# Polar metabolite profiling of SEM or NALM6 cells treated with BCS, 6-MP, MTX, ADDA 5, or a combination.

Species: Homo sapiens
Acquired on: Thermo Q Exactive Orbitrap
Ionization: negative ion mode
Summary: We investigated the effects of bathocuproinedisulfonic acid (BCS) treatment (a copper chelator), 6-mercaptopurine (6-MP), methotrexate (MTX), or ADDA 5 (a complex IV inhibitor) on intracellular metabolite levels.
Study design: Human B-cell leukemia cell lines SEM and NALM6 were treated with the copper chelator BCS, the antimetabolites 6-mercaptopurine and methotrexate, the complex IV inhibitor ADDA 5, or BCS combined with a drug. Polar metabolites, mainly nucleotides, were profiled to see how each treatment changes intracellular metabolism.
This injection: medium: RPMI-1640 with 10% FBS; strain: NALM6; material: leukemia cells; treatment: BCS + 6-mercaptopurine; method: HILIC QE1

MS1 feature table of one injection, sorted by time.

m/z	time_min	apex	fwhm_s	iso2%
237.026	10.73	6.8e5	4	-
185.009	10.73	6.5e5	8	-
138.986	10.73	5.8e5	7	-
152.989	10.73	5.6e5	8	-
185.987	10.73	5.0e5	8	-
439.035	10.73	4.9e5	5	-
123.009	10.73	4.8e5	8	-
423.058	10.73	4.8e5	5	-
304.996	10.79	4.5e6	7	-
306.016	10.79	3.0e6	5	-
87.009	10.79	2.1e6	10	-
101.025	10.79	2.0e6	20	-
133.014	10.79	1.7e6	8	-
296.026	10.79	1.1e6	4	-
191.020	10.79	8.9e5	8	-
204.999	10.79	6.0e5	5	-
76.970	10.79	5.2e5	5	-
147.030	10.89	5.4e6	21	-
578.960	10.89	3.8e6	3	-
145.014	10.89	3.7e6	13	-
263.022	10.89	2.6e6	3	-
106.996	10.89	2.5e6	7	-
322.972	10.89	2.2e6	3	4
362.085	10.89	2.1e6	4	-
233.011	10.89	2.1e6	4	-
226.932	10.89	2.0e6	4	-
299.917	10.89	1.7e6	3	-
304.000	10.89	1.6e6	5	-
132.995	10.89	1.6e6	10	-
289.001	10.89	1.5e6	3	-
202.942	10.89	1.5e6	8	-
290.949	10.89	1.5e6	3	13
221.939	10.89	1.5e6	4	-
245.011	10.89	1.4e6	4	-
300.914	10.89	1.3e6	3	-
257.982	10.89	1.3e6	4	-
517.998	10.89	1.3e6	3	-
128.968	10.89	1.1e6	7	-
201.052	10.89	1.0e6	8	-
304.012	10.89	8.7e5	3	-
235.027	10.89	8.5e5	4	-
210.034	10.89	7.6e5	7	-
313.004	10.89	7.6e5	4	-
423.023	10.89	7.3e5	3	-
546.988	10.89	7.2e5	3	-
382.966	10.89	7.2e5	4	11
262.026	10.89	7.1e5	5	-
340.982	10.89	6.9e5	4	-
335.017	10.89	6.9e5	4	-
286.002	10.89	6.8e5	4	-
85.030	10.89	6.6e5	13	-
418.960	10.89	6.3e5	4	-
335.063	10.89	6.0e5	7	-
406.044	10.89	5.8e5	3	-
242.031	10.89	5.8e5	4	-
376.895	10.89	5.6e5	5	-
273.006	10.89	5.4e5	3	-
336.058	10.89	5.3e5	8	-
580.955	10.89	5.2e5	4	-
200.953	10.89	5.1e5	10	-
288.976	10.89	5.0e5	4	-
76.970	10.89	5.0e5	11	-
324.899	10.89	4.8e5	3	-
234.903	10.89	4.7e5	7	-
89.991	10.92	3.6e6	11	-
90.992	10.92	1.5e6	11	-
80.965	10.92	1.4e6	7	-
96.970	10.92	9.9e5	11	-
88.992	10.92	5.7e5	5	-
160.918	10.92	5.3e5	8	-
83.025	10.92	5.0e5	13	-
226.932	10.95	5.7e5	4	-
198.004	11.00	5.0e6	7	-
204.999	11.00	4.5e6	7	-
306.016	11.00	2.4e6	3	-
204.980	11.00	1.8e6	11	-
110.970	11.00	1.6e6	11	-
304.996	11.00	1.5e6	3	-
296.026	11.00	1.3e6	3	-
278.016	11.00	1.3e6	4	-
88.991	11.00	1.2e6	7	-
200.965	11.00	1.0e6	13	-
191.020	11.00	9.5e5	11	-
289.001	11.00	8.2e5	5	-
235.010	11.00	7.9e5	4	-
299.917	11.00	7.0e5	3	-
222.936	11.00	5.8e5	3	-
335.017	11.00	5.2e5	3	-
85.004	11.03	6.8e5	18	-
115.004	11.06	1.9e6	16	-
103.004	11.06	1.3e6	10	-
109.041	11.06	7.0e5	26	-
150.017	11.06	4.7e5	7	-
148.955	11.14	6.4e6	8	-
307.012	11.14	5.9e6	3	3
298.917	11.14	3.8e6	3	-
106.996	11.14	3.2e6	7	-
235.010	11.14	2.7e6	3	-
88.004	11.14	1.4e6	16	-
306.016	11.14	1.4e6	3	-
117.019	11.14	1.3e6	11	-
210.973	11.14	1.2e6	11	-
289.001	11.14	1.1e6	3	-
304.996	11.14	9.3e5	3	-
578.961	11.14	9.1e5	3	-
313.005	11.14	8.4e5	7	-
304.012	11.14	7.2e5	3	-
278.016	11.14	6.7e5	3	-
263.022	11.14	6.3e5	3	-
288.950	11.14	6.0e5	7	-
273.007	11.14	5.5e5	3	-
296.026	11.14	5.5e5	7	-
88.991	11.14	5.3e5	10	-
221.938	11.14	5.3e5	3	-
286.002	11.14	5.3e5	3	-
110.991	11.14	5.0e5	11	-
132.995	11.14	4.6e5	10	-
105.019	11.17	3.9e6	24	-
123.999	11.17	2.3e6	13	-
138.020	11.17	2.2e6	15	-
96.960	11.17	1.5e6	8	-
137.036	11.17	6.2e5	31	-
306.986	11.19	3.6e6	3	55
127.004	11.19	2.8e6	15	-
362.085	11.19	1.5e6	3	-
257.982	11.19	1.5e6	3	24
127.999	11.19	1.1e6	11	-
335.063	11.19	1.1e6	7	-
169.014	11.19	1.0e6	13	-
335.017	11.19	9.9e5	3	-
382.966	11.19	9.6e5	3	-
211.002	11.19	8.7e5	11	-
347.967	11.19	6.5e5	8	-
172.958	11.19	5.5e5	13	-
233.011	11.19	5.4e5	3	-
216.015	11.22	3.5e6	8	-
204.999	11.22	3.2e6	10	-
111.009	11.22	2.1e6	11	-
124.017	11.22	1.9e6	10	-
101.025	11.22	1.9e6	11	-
125.024	11.22	1.7e6	11	-
133.014	11.22	1.5e6	10	-
155.001	11.22	1.4e6	11	-
186.005	11.22	1.3e6	10	-
96.970	11.22	1.2e6	11	-
116.983	11.22	1.2e6	8	-
166.015	11.22	8.6e5	11	-
142.015	11.22	8.5e5	11	-
207.015	11.22	8.4e5	10	-
170.994	11.22	5.8e5	7	-
85.030	11.22	5.1e5	11	-
147.030	11.25	4.8e6	5	-
123.009	11.25	3.0e6	10	-
306.986	11.25	2.8e6	3	-
231.015	11.25	6.0e5	11	-
290.968	11.38	1.8e6	4	-
482.962	11.38	1.7e6	5	-
106.996	11.47	5.4e6	8	-
290.968	11.47	3.6e6	4	2
147.030	11.47	3.2e6	8	-
306.986	11.47	2.7e6	6	33
165.041	11.47	2.4e6	8	-
482.962	11.47	2.3e6	4	-
123.009	11.47	2.2e6	7	-
163.025	11.47	2.2e6	7	-
105.019	11.47	2.2e6	8	-
111.009	11.47	1.7e6	8	-
125.025	11.47	1.4e6	7	-
257.982	11.47	9.4e5	7	25
117.019	11.47	9.1e5	7	-
335.017	11.47	8.9e5	7	15
270.992	11.47	8.0e5	8	-
211.002	11.47	7.9e5	7	-
319.031	11.47	6.6e5	5	-
382.966	11.47	6.6e5	7	-
129.031	11.47	6.5e5	7	-
172.958	11.47	5.9e5	7	-
335.063	11.47	5.7e5	7	-
169.014	11.47	5.7e5	7	-
402.996	11.47	4.7e5	6	-
128.035	11.49	4.2e6	8	-
338.989	11.52	3.0e6	5	3
270.992	11.60	5.6e5	8	-
88.988	11.63	3.5e6	7	-
363.018	11.66	9.7e5	5	-
123.999	11.68	6.2e6	8	-
116.983	11.68	3.3e6	5	-
110.991	11.68	2.8e6	7	-
101.025	11.68	1.5e6	7	-
111.009	11.68	1.5e6	8	-
216.015	11.68	1.4e6	7	-
152.989	11.68	1.4e6	7	-
207.015	11.68	1.4e6	7	-
80.965	11.68	1.1e6	7	-
99.009	11.68	1.1e6	7	-
163.025	11.68	1.0e6	10	-
96.970	11.68	1.0e6	7	-
108.000	11.68	8.4e5	7	-
209.030	11.68	7.9e5	5	-
88.004	11.68	7.9e5	8	-
75.009	11.68	7.9e5	8	-
89.025	11.68	7.7e5	8	-
117.019	11.68	7.4e5	7	-
87.009	11.68	7.3e5	8	-
108.992	11.68	6.1e5	7	-
129.031	11.68	5.9e5	7	-
247.010	11.68	4.7e5	3	-
76.970	11.68	4.7e5	5	-
128.035	11.79	3.8e6	13	-
197.996	11.79	8.8e5	8	-
101.025	11.82	1.2e6	11	-
75.009	11.82	9.8e5	5	-
89.025	11.82	9.1e5	8	-
85.004	11.82	4.6e5	5	-
115.004	11.85	1.1e6	21	-
255.233	11.85	7.8e5	5	-
245.972	11.85	4.6e5	5	-
175.025	11.87	5.2e6	8	6
128.035	11.87	5.0e6	8	-
306.986	11.87	5.0e6	4	10
304.079	11.87	4.4e6	4	-
169.992	11.87	3.0e6	7	-
257.982	11.87	2.6e6	3	24
138.020	11.87	2.4e6	8	-
145.014	11.87	1.9e6	7	-
286.069	11.87	1.7e6	4	-
127.004	11.87	1.6e6	13	-
138.986	11.87	1.5e6	7	-
319.031	11.87	1.5e6	4	-
165.040	11.87	1.3e6	7	-
135.986	11.87	1.1e6	5	-
122.991	11.87	1.1e6	11	-
458.903	11.87	1.1e6	4	44
335.017	11.87	1.1e6	4	13
110.025	11.87	9.6e5	11	-
155.018	11.87	9.3e5	5	-
364.991	11.87	9.2e5	5	10
382.966	11.87	9.0e5	4	10
172.025	11.87	8.8e5	8	-
168.984	11.87	8.1e5	11	-
136.040	11.87	8.1e5	13	-
335.063	11.87	7.9e5	5	-
461.058	11.87	7.9e5	4	-
122.025	11.87	7.5e5	13	-
366.970	11.87	7.5e5	7	9
172.958	11.87	7.3e5	10	-
337.042	11.87	7.1e5	4	-
426.938	11.87	7.1e5	3	11
481.978	11.87	6.4e5	4	-
290.968	11.87	6.3e5	4	-
198.986	11.87	6.3e5	10	-
151.994	11.87	6.2e5	10	-
339.057	11.87	6.2e5	4	-
229.977	11.87	6.1e5	5	-
125.024	11.87	5.9e5	8	-
123.009	11.87	5.9e5	11	-
109.041	11.87	5.4e5	13	-
126.020	11.87	5.2e5	13	-
378.029	11.87	5.1e5	4	-
270.992	11.87	5.1e5	5	-
185.987	11.87	5.0e5	7	-
137.036	11.87	4.8e5	13	-
410.961	11.87	4.6e5	4	-
169.014	11.87	4.6e5	10	-
275.014	11.87	4.6e5	3	-
94.981	11.90	4.5e6	5	-
129.019	11.90	3.4e6	13	-
105.019	11.90	2.2e6	13	-
216.015	11.90	1.5e6	8	-
191.020	11.90	1.1e6	13	-
166.015	11.90	5.6e5	13	-
163.025	11.90	5.2e5	11	-
88.988	11.93	4.0e6	11	-
147.030	11.93	3.2e6	13	-
111.009	11.93	1.3e6	11	-
99.009	11.93	1.0e6	11	-
88.004	11.93	9.7e5	11	-
80.965	11.93	9.6e5	8	-
117.019	11.93	8.2e5	11	-
129.031	11.93	7.6e5	11	-
96.970	11.93	6.6e5	7	-
87.009	11.93	5.8e5	11	-
116.983	11.96	6.7e6	7	-
306.986	11.96	1.8e6	3	-
145.014	11.96	1.4e6	5	-
335.017	11.96	7.8e5	3	-
319.031	11.96	5.0e5	3	-
306.986	12.04	2.6e6	4	11
388.945	12.04	1.1e6	5	-
335.017	12.04	1.0e6	4	8
257.982	12.04	6.3e5	4	10
304.079	12.04	5.7e5	4	-
382.966	12.04	5.0e5	5	-
458.903	12.04	4.8e5	5	-
128.035	12.18	3.6e6	7	-
94.981	12.18	3.6e6	7	-
88.988	12.18	3.1e6	15	-
388.945	12.18	1.4e6	5	4
216.015	12.18	9.2e5	15	-
115.004	12.18	8.3e5	15	-
155.993	12.18	6.8e5	13	-
80.965	12.18	5.4e5	7	-
211.002	12.18	5.0e5	13	9
290.968	12.20	6.4e5	5	-
257.982	12.20	6.0e5	5	26
128.035	12.29	3.8e6	7	-
175.025	12.29	3.8e6	7	6
361.042	12.29	3.6e6	7	2
106.996	12.29	3.3e6	7	-
135.030	12.29	3.0e6	15	-
306.986	12.29	2.9e6	3	11
138.020	12.29	1.9e6	8	-
169.992	12.29	1.6e6	13	4
182.010	12.29	1.5e6	13	-
335.017	12.29	1.3e6	4	8
312.037	12.29	1.3e6	3	-
127.004	12.29	1.3e6	13	-
388.945	12.29	1.3e6	4	-
145.014	12.29	1.1e6	15	-
290.968	12.29	1.0e6	4	4
337.042	12.29	8.5e5	8	-
136.040	12.29	7.9e5	13	-
141.019	12.29	7.2e5	7	-
110.025	12.29	7.1e5	15	-
257.982	12.29	7.1e5	5	30
122.025	12.29	6.1e5	7	-
172.025	12.29	6.0e5	13	-
366.971	12.29	5.9e5	5	-
165.041	12.29	5.8e5	13	-
255.233	12.29	5.6e5	4	-
172.958	12.29	5.4e5	13	-
382.966	12.29	4.7e5	4	9
94.981	12.31	6.7e6	7	-
147.030	12.31	3.2e6	15	3
129.019	12.31	2.6e6	15	-
105.019	12.31	2.1e6	15	-
101.025	12.31	1.5e6	7	-
111.009	12.31	1.4e6	7	-
315.995	12.31	1.4e6	4	4
99.009	12.31	1.0e6	7	-
88.004	12.31	9.9e5	15	-
89.025	12.31	9.2e5	7	-
96.970	12.31	8.8e5	7	-
75.009	12.31	8.6e5	7	-
129.031	12.31	7.3e5	15	-
166.015	12.31	6.7e5	7	-
87.009	12.31	6.6e5	15	-
128.035	12.42	4.3e6	7	-
361.042	12.42	2.4e6	8	-
337.042	12.42	5.2e5	8	-
388.945	12.42	4.8e5	8	-
105.019	12.45	1.7e6	7	-
182.010	12.45	1.6e6	28	-
138.020	12.45	1.6e6	10	-
306.986	12.45	1.4e6	5	-
106.996	12.45	1.3e6	8	-
127.004	12.45	1.3e6	7	-
111.009	12.45	8.7e5	7	-
312.037	12.45	8.6e5	8	-
198.990	12.45	8.4e5	10	-
99.009	12.45	6.4e5	7	-
88.004	12.45	6.2e5	7	-
129.031	12.45	5.0e5	7	-
117.019	12.45	4.8e5	7	-
109.041	12.45	4.6e5	20	-
315.995	12.48	9.4e5	3	-
306.986	12.50	1.9e6	3	13
347.026	12.50	1.5e6	3	-
335.017	12.50	7.8e5	8	-
521.984	12.50	7.3e5	4	-
257.982	12.50	6.8e5	7	-
366.971	12.50	6.4e5	3	8
255.233	12.50	6.0e5	3	-
290.968	12.50	5.2e5	3	-
94.981	12.56	5.9e6	5	-
88.988	12.56	3.2e6	5	-
147.030	12.56	2.9e6	5	-
129.019	12.56	2.7e6	7	-
105.019	12.56	2.3e6	7	-
101.025	12.56	1.5e6	5	-
361.042	12.56	1.5e6	6	-
306.986	12.56	1.5e6	7	12
115.004	12.56	1.3e6	7	-
99.009	12.56	1.1e6	5	-
335.017	12.56	1.0e6	6	-
75.009	12.56	1.0e6	5	-
89.025	12.56	1.0e6	5	-
117.019	12.56	9.1e5	5	-
129.031	12.56	9.0e5	5	-
80.965	12.56	8.9e5	5	-
96.970	12.56	8.1e5	5	-
312.037	12.56	7.9e5	5	1
166.015	12.56	7.5e5	5	-
87.009	12.56	7.4e5	5	-
257.982	12.56	6.9e5	6	10
73.017	12.56	6.8e5	7	-
103.004	12.56	6.5e5	7	-
229.959	12.56	5.6e5	5	9
437.030	12.56	5.3e5	6	-
229.977	12.56	4.9e5	5	-
